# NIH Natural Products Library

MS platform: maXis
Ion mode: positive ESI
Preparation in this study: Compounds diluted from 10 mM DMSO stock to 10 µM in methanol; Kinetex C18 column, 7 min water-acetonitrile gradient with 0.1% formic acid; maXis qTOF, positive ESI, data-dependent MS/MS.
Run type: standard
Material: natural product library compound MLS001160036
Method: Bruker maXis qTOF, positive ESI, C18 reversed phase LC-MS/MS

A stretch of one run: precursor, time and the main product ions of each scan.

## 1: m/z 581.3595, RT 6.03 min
581.3643;100
579.6531;19
579.3317;15
561.3422;19
517.0949;18
479.1971;20
477.5038;2
470.2685;14
459.1862;9
454.0911;15
443.2609;13
428.9966;13
423.2079;11
415.3507;25
408.1822;15
405.1439;7
380.1784;13
343.7702;12
334.3773;2
323.1474;19
288.9415;18
243.1256;18
241.9650;15
233.1370;24
221.0184;21
200.1095;15
177.8929;18
172.9295;5
144.1476;21
127.0363;19

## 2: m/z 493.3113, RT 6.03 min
493.3145;100
491.2401;7
446.1864;7
444.1371;6
426.1281;6
422.6717;6
422.1767;8
421.2204;7
420.1835;9
419.2090;8
408.0254;7
404.1230;7
402.1449;8
387.1448;6
384.2212;6
381.1842;11
377.4514;6
355.2749;9
300.9210;8
272.7333;7
269.9826;6
255.2316;9
253.7267;6
250.1758;7
243.1181;8
211.0813;6
208.9786;8
188.9924;8
184.1156;10
183.1094;8
177.0233;7
171.0716;7
156.0769;6
142.0596;11
140.9586;7
125.0587;6

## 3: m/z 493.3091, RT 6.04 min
470.1694;67
460.7145;72
437.1894;69
426.7695;76
419.1765;67
400.7812;94
375.1350;61
369.1284;82
358.1507;65
358.0490;83
291.0191;65
265.0283;74
259.1064;91
258.8951;67
243.1198;72
232.1019;63
229.1158;70
215.0060;93
214.0557;72
208.0044;96
202.0796;70
200.1067;100
199.9660;76
195.0293;67
177.0207;85
158.9921;100
158.0700;72
156.0670;82
155.0691;83
146.0248;69
142.0573;83
127.0363;67
112.0503;96
111.0455;98
107.9715;78
107.8784;76

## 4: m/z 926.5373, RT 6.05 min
925.0282;27
924.0085;31
923.1647;22
923.0152;50
922.0140;58
817.3088;22
810.5065;22
790.0018;26
745.8997;23
739.2126;21
680.0205;25
656.9882;25
633.0000;21
569.1166;23
546.9453;33
541.3925;22
539.4031;42
538.3949;44
537.3956;83
455.8998;27
414.1441;23
413.1468;47
412.1468;100
410.3134;31
408.1823;22
405.9336;24
374.0526;25
371.1601;48
328.1037;21
317.0301;27
269.9108;27
245.9379;27
245.1177;25
237.9664;24
189.0582;34
156.9509;28

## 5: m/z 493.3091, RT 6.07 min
491.3462;67
491.2845;63
491.2448;55
489.3365;33
477.8260;80
446.1446;63
439.1726;76
438.2054;100
419.1717;82
404.1833;76
401.1719;61
393.9416;71
389.2037;73
387.1451;53
385.1426;59
377.1578;69
371.1598;69
367.1179;27
366.8320;63
366.0052;47
365.2593;53
363.1361;88
357.1609;78
355.1476;63
352.1384;84
351.1121;47
351.0077;80
289.1277;92
287.1143;71
285.9822;76
259.9434;31
247.0942;96
211.9614;73
144.9182;84
141.0722;67

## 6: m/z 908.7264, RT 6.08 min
825.5687;30
824.5282;30
802.2665;20
794.0179;31
764.9908;15
736.2828;27
723.7642;18
720.3147;18
708.2138;15
669.1240;21
656.8864;21
570.1000;16
554.3619;19
538.3913;18
537.3989;30
411.3369;18
396.3549;32
396.2797;16
395.4362;29
395.3502;29
394.3300;100
394.2221;22
393.3295;22
393.3019;23
392.3236;19
391.9610;14
390.2921;22
389.1723;29
387.9836;16
375.9875;22
371.1674;39
348.8446;27
323.0510;23
297.2760;16
175.9710;24
110.1288;30

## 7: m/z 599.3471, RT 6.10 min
554.3992;53
553.3687;43
552.3575;41
506.3483;24
505.3456;49
503.1691;43
464.3570;29
436.0830;37
417.0765;37
413.2321;36
412.2294;100
412.1405;19
404.2191;42
403.1914;30
371.1443;34
368.4155;21
365.2346;85
354.9337;38
335.8712;12
334.7487;20
330.2775;34
325.1685;29
325.0572;40
234.9945;38
232.9304;33
230.9693;43
225.1146;82
199.1281;47
162.9693;25
162.0179;25
146.9715;57
121.8896;36

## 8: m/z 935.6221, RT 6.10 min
859.6292;6
728.0269;5
719.3426;5
681.1782;5
626.1434;5
602.1442;5
551.1377;5
537.3859;8
450.0626;6
422.2400;15
421.3226;4
421.2906;5
421.2345;100
420.6855;5
419.2142;5
419.1717;15
415.1034;5
404.7715;5
382.2186;5
373.0293;5
372.1573;5
371.1661;9
322.1516;10
321.1442;22
277.2782;5
277.1125;5
250.9509;5
242.9289;5
241.1701;5
226.9458;4
221.0578;5
212.9648;6
203.0568;5
203.0313;4
148.1804;5
146.9794;5

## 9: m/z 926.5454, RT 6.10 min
924.9917;23
923.9863;21
923.0007;100
922.0001;56
919.3467;19
778.2202;22
769.9032;27
678.9780;21
677.9503;24
600.1045;21
587.9388;23
567.0199;25
565.9650;26
552.1193;19
543.9703;25
539.5139;20
538.3958;35
537.4022;81
503.3834;24
498.2079;24
479.4761;24
456.1845;22
453.9512;20
439.1599;25
426.8064;20
417.2879;25
414.1501;22
413.1401;35
412.1352;93
391.9333;21
350.7093;26
330.9651;24
245.8692;20
198.2024;19
179.0443;25
133.9865;30

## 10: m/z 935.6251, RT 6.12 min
777.9870;5
773.2479;6
759.9620;8
612.1780;5
598.6914;8
563.1451;6
561.0500;8
538.3773;6
537.3831;6
500.8502;7
478.8052;7
462.0012;6
439.1474;8
426.2638;8
425.0689;5
423.2343;7
422.2401;30
421.2322;100
420.1919;6
419.1853;27
413.0420;8
383.3478;6
371.1736;15
354.1393;7
322.1476;10
321.2076;8
321.1442;18
288.9280;6
270.9286;6
250.9477;8
242.2159;9
221.0569;5
216.0433;8
206.9838;6
107.9652;8
102.0894;8

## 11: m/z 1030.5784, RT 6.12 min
1015.6807;5
647.4173;7
541.4073;5
539.4769;5
539.3883;17
538.3966;45
537.3945;100
521.3035;6
519.1971;7
518.1945;12
517.1983;24
516.2493;8
516.1915;83
515.4218;7
513.1155;7
489.4773;6
477.8128;6
475.1497;9
474.1471;44
448.9275;5
441.7873;6
421.9070;6
418.8098;7
353.0053;6
343.9179;5
339.0338;6
329.2475;5
294.0897;6
286.1808;6
285.0875;6
283.0815;6
280.0724;6
251.9608;6
241.0217;5
212.0511;6
186.0222;5

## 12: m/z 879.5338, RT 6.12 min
719.3266;11
540.4042;10
540.1341;14
539.4087;18
538.3923;26
537.3946;44
516.1854;16
506.9890;15
497.1956;12
463.1569;11
439.1474;11
404.4552;11
392.9348;11
386.1743;11
385.1786;15
373.1600;12
372.1786;16
371.1635;13
367.1367;11
366.2222;10
366.1360;27
366.0813;10
365.1377;100
364.7269;12
364.2537;14
363.2991;13
358.1431;11
328.3416;10
325.1182;11
295.1180;12
292.8827;11
288.9280;14
257.0186;10
208.9326;11
158.9645;13
133.0000;10

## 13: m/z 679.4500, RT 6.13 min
679.4581;100
677.8527;17
677.4102;13
651.9068;14
642.7969;10
616.8255;11
589.0590;17
578.1496;14
554.2070;12
551.4414;14
549.1770;7
546.2565;10
544.1420;12
537.3895;12
537.1035;13
516.3078;8
495.3644;5
494.1299;12
478.8226;8
473.4332;11
450.1048;7
400.8091;12
373.1754;15
371.1568;13
365.1451;12
357.1494;7
331.1752;12
317.1966;7
311.0097;15
297.3102;9
294.9915;15
241.2350;9
219.1052;8
187.0847;11
182.1012;15
135.0067;17

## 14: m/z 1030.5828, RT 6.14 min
880.4806;10
652.0893;8
539.3954;22
538.4016;47
537.4906;9
537.3924;100
537.2968;7
536.7572;11
533.1436;7
532.5923;7
518.1912;7
517.1907;52
516.1906;85
512.6013;7
501.1884;8
499.2032;7
476.1709;10
475.1525;23
474.1496;41
473.9310;8
457.3113;7
402.1328;9
394.8423;8
391.8621;8
386.0607;7
380.9082;7
374.7262;7
369.0803;12
335.2188;8
323.1508;9
301.8607;10
283.0640;18
246.0064;8
243.9442;8
241.0221;11
133.9818;8

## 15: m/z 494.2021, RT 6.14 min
478.2911;18
419.1796;18
401.1631;17
378.9220;22
376.1183;35
373.1375;17
371.1517;16
360.0919;15
357.1642;18
342.0784;18
333.2935;20
324.1820;15
323.2224;17
304.0709;17
299.8178;18
298.0208;16
287.1176;19
272.0999;22
259.1274;27
259.0998;17
251.0831;18
250.0824;37
244.1128;28
242.1042;20
233.1581;18
233.1210;48
232.1092;43
222.0957;43
219.0975;57
218.0969;100
194.0936;18
191.8624;15
146.0249;49
130.0622;20
127.0519;18
105.0728;27

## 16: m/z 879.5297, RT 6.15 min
803.8110;8
798.2513;9
731.3112;9
717.3471;11
707.3289;8
663.3645;8
617.7646;7
599.8408;8
592.1154;9
553.4011;8
540.3969;8
539.3963;10
538.4016;18
538.3936;10
537.3969;41
498.9142;7
488.8474;7
386.0020;9
372.1608;9
371.1353;11
369.1223;10
367.1467;18
366.1407;34
365.1361;100
363.1395;8
347.4108;9
344.2241;12
329.2400;9
303.1103;10
298.6843;9
282.9842;10
279.1503;10
258.7507;9
234.9546;10
135.0066;10
128.9592;10

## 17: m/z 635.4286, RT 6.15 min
635.4264;100
633.4202;10
602.3000;15
599.0027;10
593.0020;17
579.2360;23
578.3311;19
577.3121;30
569.3204;22
567.0242;22
537.4105;22
537.3707;19
533.0885;30
487.0449;16
466.5337;20
456.4435;13
446.1483;14
419.1803;15
413.0013;14
402.0490;21
390.1973;17
388.2419;19
372.1608;19
371.1555;21
365.1372;25
356.8784;17
329.8217;28
313.1683;13
262.9359;24
261.1606;22
255.2474;19
241.1761;9
199.1589;40
174.9379;32
162.9971;22
105.0689;27

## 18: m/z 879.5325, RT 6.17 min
811.5029;6
785.4592;9
769.7144;7
705.3448;7
692.4174;6
691.3181;7
670.0551;9
667.0189;7
657.0740;10
652.1041;7
645.0233;10
592.7690;11
560.9125;10
539.4100;11
538.3971;21
537.4013;37
439.1635;9
394.7749;8
387.2384;6
371.1668;7
369.2865;8
367.1457;21
366.1349;20
365.1375;100
364.1147;9
363.2455;10
333.3042;12
315.1860;6
304.2546;8
288.8972;7
288.0791;8
258.9299;9
243.1116;9
197.9332;7
165.9092;10
143.0837;11

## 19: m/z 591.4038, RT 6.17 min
591.4099;100
589.3867;22
589.2901;24
575.2756;22
567.1281;25
544.0920;14
534.7115;17
530.0825;11
521.3892;24
488.3192;20
481.1679;25
476.4731;3
470.1126;22
466.1165;19
465.5538;9
464.7167;16
464.2449;14
462.5119;3
459.8342;18
430.2254;31
422.1844;10
398.2585;22
395.1111;27
391.8619;37
371.1515;17
366.4427;20
357.1527;25
303.6890;23
178.0149;18

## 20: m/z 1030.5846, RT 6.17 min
943.9970;36
772.9314;30
719.3417;66
711.1022;25
701.3913;48
664.1179;47
606.8067;49
553.3867;27
539.3842;42
538.3950;32
537.8133;34
537.3887;100
517.3297;55
517.1908;41
516.2484;39
516.1888;66
507.2393;28
500.1016;54
496.8932;25
494.3720;36
486.2763;43
475.2358;32
475.1443;38
475.1108;49
474.1472;96
459.2625;43
458.1073;34
416.1416;26
401.9409;38
371.1628;49
368.8354;32
367.0410;25
265.9522;38
251.2312;52
216.8951;25
156.9432;47

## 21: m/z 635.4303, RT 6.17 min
635.4344;100
599.5432;27
599.3921;38
553.3305;38
540.3780;27
537.3842;74
487.1325;45
444.1744;38
439.1927;10
430.6714;37
427.1760;36
419.2167;41
414.9853;40
412.2652;42
397.9964;48
373.4595;21
371.1553;53
365.1560;32
363.0976;5
359.8056;42
357.1602;39
334.8758;17
325.1788;50
313.2175;52
301.1762;26
295.1962;49
282.8300;5
275.8612;32
275.0387;39
267.8152;17
262.0909;5
167.1214;29
165.0924;49

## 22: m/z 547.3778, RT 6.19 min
547.3796;100
545.3817;17
540.6002;18
534.6609;34
525.0768;35
512.3487;36
501.3932;24
448.5475;24
404.1426;29
395.8275;35
392.0984;23
372.1606;31
371.1899;33
365.1637;29
364.1641;15
319.1382;24
301.1175;38
269.1589;26
229.9719;22
133.9863;32

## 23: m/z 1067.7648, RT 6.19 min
1053.3180;23
956.9191;20
879.1105;17
814.4368;30
770.9740;20
748.8151;22
719.3204;17
674.1623;17
644.0331;23
601.5624;23
575.0663;17
569.0826;16
557.3641;25
555.3854;20
554.3768;40
553.3806;100
551.2071;19
550.1960;25
538.7559;24
537.4296;17
537.4154;23
526.1719;19
489.9347;25
455.6697;16
391.1609;17
385.1616;26
372.1645;23
371.1638;22
360.9089;28
343.2240;20
315.1790;28
313.1766;20
298.9491;23
161.0211;22
144.9850;23
132.9929;27

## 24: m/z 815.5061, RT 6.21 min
815.5076;100
812.5524;22
805.6683;35
799.2974;22
767.3312;26
729.4393;32
698.2642;30
689.0699;23
632.2435;26
585.1186;22
583.4588;19
570.4748;23
561.8889;20
554.8158;32
542.3185;25
539.4117;29
538.7988;26
538.4645;34
538.4022;76
537.3926;89
531.0500;31
528.2377;34
506.1418;26
483.8524;33
439.1470;29
371.1862;29
371.1553;21
362.8702;29
313.1824;28
310.1676;26
286.8812;29
263.8855;24
240.9165;20
228.1616;22
199.0914;28
135.0066;34

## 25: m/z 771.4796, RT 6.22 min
767.4194;100
752.8072;58
744.3940;65
731.3488;94
713.4556;58
691.7894;60
686.3883;73
674.7362;73
646.9610;65
637.0668;85
622.1799;56
606.0864;62
594.5052;54
551.2867;65
538.3998;62
537.3955;85
445.0937;94
435.2269;65
432.8717;98
432.1432;63
400.7210;62
394.3322;52
379.2009;63
371.1472;58
357.1566;79
354.7684;58
316.9802;67
313.1260;87
302.1477;62
293.1413;85
290.8661;75
287.1476;77
248.1995;63
156.9508;83
140.9964;77
131.9255;90

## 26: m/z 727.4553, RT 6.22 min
727.4612;100
725.9387;18
724.2934;20
701.2493;17
670.3232;24
657.3447;23
641.3339;19
639.4208;18
601.5236;14
588.4597;14
554.4080;21
553.1388;18
545.0612;14
538.3998;20
537.4213;18
505.1841;22
505.1215;17
498.1098;20
457.1538;22
439.1720;27
413.1751;22
405.8610;17
399.1846;18
389.1718;22
388.8028;23
385.1851;21
371.1650;17
337.7886;15
311.2727;27
260.1805;30
216.1045;29
215.0904;14
201.1157;16
171.0657;20
142.0571;21
126.0309;27

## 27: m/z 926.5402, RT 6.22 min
925.0272;45
923.9915;25
922.9999;64
922.0345;34
921.9860;26
780.9924;23
647.0673;22
624.0181;26
605.7631;23
591.0696;25
566.9861;31
555.8711;23
539.3945;40
538.3941;76
537.3962;47
535.6740;28
499.8615;22
474.9410;22
454.9479;23
439.1678;24
433.9241;23
429.8252;24
413.1444;73
412.8151;23
412.1424;100
410.2029;24
392.8989;22
352.9302;23
336.9478;27
319.9352;27
288.9176;27
208.1334;25
189.1921;25
175.9893;24
155.0069;24
107.9713;24

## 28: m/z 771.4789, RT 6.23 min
771.4869;100
769.3671;6
767.4968;7
739.0281;6
701.9665;8
645.3519;11
643.6345;7
617.3492;7
537.4163;7
537.3799;6
501.3534;7
499.1054;6
479.1665;8
447.4525;7
426.1033;7
397.8776;7
389.1719;7
387.1486;6
371.1550;6
358.1504;7
343.1062;7
335.2294;8
331.1677;9
315.9110;8
292.9166;6
287.1443;7
250.1757;6
247.0751;8
230.1079;8
220.9325;7
216.9891;10
199.0915;6
198.9960;10
172.0746;8
160.8369;10
155.0714;8

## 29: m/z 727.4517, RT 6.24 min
727.4582;100
669.0564;6
667.4409;9
656.3451;7
644.3163;6
641.3441;6
617.6905;7
543.1115;8
540.7393;8
537.3845;15
535.3886;6
535.2735;7
482.5182;8
479.2449;10
463.2637;8
439.1471;8
437.2431;6
419.2088;6
407.2376;7
401.1755;6
399.1768;8
387.1799;10
377.1960;9
371.1680;9
333.9661;8
321.7035;8
315.1686;8
302.1616;6
292.2697;12
287.1376;11
254.9010;9
243.1304;9
232.1018;9
227.1796;7
226.9457;8
215.0788;8

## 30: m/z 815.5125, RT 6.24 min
815.5216;12
769.2843;5
641.1067;5
593.0069;4
557.5712;4
545.1497;5
541.4199;5
541.3875;4
540.4084;6
539.3893;17
538.8111;4
538.3986;61
538.2615;5
537.5770;4
537.4718;4
537.3945;100
537.2323;4
537.0063;4
527.4147;4
489.2964;3
486.8166;3
478.1693;4
434.9157;4
420.0895;5
391.0510;3
372.1654;4
371.1666;5
370.0789;5
369.2158;4
302.1433;4
301.2075;4
301.1405;4
265.9686;4
243.9286;5
236.1337;4
172.0642;4

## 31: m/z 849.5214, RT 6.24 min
847.3950;10
808.9995;11
808.0287;8
807.9186;11
798.9938;9
783.5812;15
738.1302;9
677.9662;10
653.3148;17
612.1382;11
542.0360;10
541.4106;8
540.3923;10
539.3931;29
538.3885;44
537.3956;100
527.6570;9
503.9727;9
467.8716;11
397.2188;10
372.1647;10
371.1709;12
370.2206;10
356.9085;10
350.9812;12
345.2145;11
343.7664;10
337.1233;12
336.1266;15
335.1283;28
333.2336;9
287.1848;8
277.2018;8
250.1757;13
243.9473;23
217.1269;8

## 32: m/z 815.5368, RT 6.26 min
573.2064;1
566.7964;1
552.6565;1
540.3851;2
539.5160;1
539.3930;11
538.3983;33
538.2544;1
537.9985;1
537.5493;1
537.3952;100
536.2728;1
529.6335;3
529.3770;1
526.9025;1
487.7081;1
453.9082;1
448.3452;1
443.9479;1
403.1948;1
399.1685;2
387.1248;1
378.9643;1
371.1553;2
369.2097;1
359.7565;1
342.8700;1
303.2695;1
302.1453;1
301.1443;4
284.0262;1
271.1576;1
256.8715;1
253.9262;1
244.0155;1

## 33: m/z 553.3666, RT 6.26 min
551.3568;100
551.1182;38
539.2913;55
515.2314;24
484.0580;45
482.1201;42
447.8017;30
433.9446;56
427.1183;28
385.1732;30
380.1276;25
371.1668;56
353.9403;23
331.1711;31
321.0218;49
313.1773;50
307.8898;31
301.1425;43
296.9770;19
277.1850;49
276.1985;39
276.1455;45
275.1311;50
259.9397;34
259.1413;32
259.1125;50
227.2095;47
215.8441;35
215.8002;28
215.0854;42
214.2068;27
194.0352;33
145.1576;16
143.9002;6
107.9713;57

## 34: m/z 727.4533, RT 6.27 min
727.4598;100
725.3915;7
674.7721;8
667.3221;7
655.4067;15
641.3626;13
537.3918;9
531.0452;7
507.2168;8
480.8493;9
479.2364;9
465.1630;10
450.1292;9
441.1469;7
411.1581;8
400.1075;7
398.0599;8
397.9884;8
387.1287;7
371.1707;11
371.0403;11
347.2437;8
338.0336;8
333.1661;9
319.8105;9
287.1711;15
287.1475;9
271.1802;11
266.0463;7
259.0996;9
226.9485;7
199.0909;12
184.1181;14
181.9532;12
171.0760;7
118.1242;12

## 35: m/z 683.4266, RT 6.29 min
683.4349;100
681.4108;8
680.4336;6
648.0848;6
637.3621;5
611.3499;5
597.3317;15
581.0139;5
568.6884;7
554.8997;6
471.1702;6
420.2277;5
419.2246;7
419.1595;5
401.1511;6
393.3327;7
371.1711;7
357.1451;7
315.1788;9
273.1275;5
272.1548;6
244.1304;5
241.9832;6
230.1046;6
216.1131;6
200.1035;6
199.0941;6
188.0630;6
187.1198;6
186.0867;9
184.1088;6
171.0681;6
169.0851;7
158.0571;8
111.0390;6
108.8748;7

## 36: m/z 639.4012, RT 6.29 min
639.4055;100
618.1697;4
582.3339;4
573.6065;4
560.6248;4
554.2982;4
553.2958;7
539.3882;4
530.8157;4
502.1107;5
463.0233;4
452.8783;4
440.5032;4
391.1987;4
375.2191;5
371.1782;7
357.1639;5
331.1891;4
326.6986;4
287.1479;4
272.1544;3
262.0940;4
255.1550;5
243.1146;4
229.1124;5
227.1344;3
215.0873;5
200.1047;4
199.0949;7
175.0347;4
156.9581;4
155.0664;4
129.9895;6
127.0361;4
113.0594;5
109.9866;4

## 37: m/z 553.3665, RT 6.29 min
551.3558;100
551.2411;13
551.1133;19
543.0599;8
533.3040;11
512.2448;16
479.2661;19
468.8058;14
466.3183;6
465.2599;21
463.7603;16
455.4911;16
449.6608;13
438.8631;5
428.1801;12
419.9911;16
408.3464;15
365.2129;18
338.8317;11
331.1746;12
330.8813;9
316.8736;18
314.1921;18
313.1833;37
288.1634;21
277.2148;13
259.1156;12
241.0708;14
230.9295;16
215.0961;19
200.1007;21
184.9752;14
172.2024;18
156.0841;14
156.0667;11
135.0018;12

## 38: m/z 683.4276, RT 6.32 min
683.4338;100
680.4780;33
676.7905;27
666.8961;14
611.3211;13
598.3210;15
579.3607;20
567.7876;20
559.8859;19
558.3046;14
557.2940;21
552.7786;17
538.3724;12
537.3995;18
500.0670;18
421.1631;16
419.2211;18
414.8194;19
407.2979;17
404.2549;11
393.1792;15
386.1859;17
371.1748;22
370.2053;23
320.8794;26
301.1488;30
274.0595;16
251.8027;23
246.1032;21
203.1191;17
189.0033;17
183.1096;34
172.1008;20
161.0262;29
158.0623;29
155.0590;19

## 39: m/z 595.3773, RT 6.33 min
595.3815;100
538.4105;3
523.2932;6
522.2488;3
510.2771;6
509.2744;14
467.2131;3
392.1852;4
375.1945;4
360.9204;3
331.1912;5
303.1461;4
289.1240;4
287.1581;4
285.7766;4
259.1195;4
245.1050;4
244.1183;3
243.1521;4
243.1188;5
235.0889;3
232.0873;5
230.1148;6
227.1406;4
216.9850;3
215.0893;7
199.0971;8
188.0741;4
185.9565;4
152.8340;5
143.0124;5
142.9410;4
142.0561;4
141.0518;4
127.0362;4
111.0413;3

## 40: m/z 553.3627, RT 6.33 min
553.3627;11
551.3522;100
550.6094;5
542.7358;5
519.8455;5
489.8601;6
483.1392;5
466.2402;9
465.2435;8
464.3781;5
428.1352;5
426.2224;5
386.1780;5
380.2054;5
365.2247;5
331.1930;5
313.1896;6
305.0469;5
303.1311;5
299.1420;5
296.0656;5
291.8343;6
287.1504;7
271.1663;4
256.0270;6
225.1234;5
214.1778;5
199.0996;5
186.0841;7
171.0609;5
156.9782;5
156.0726;7
141.0673;5
139.0745;5
127.0407;5
111.0434;7
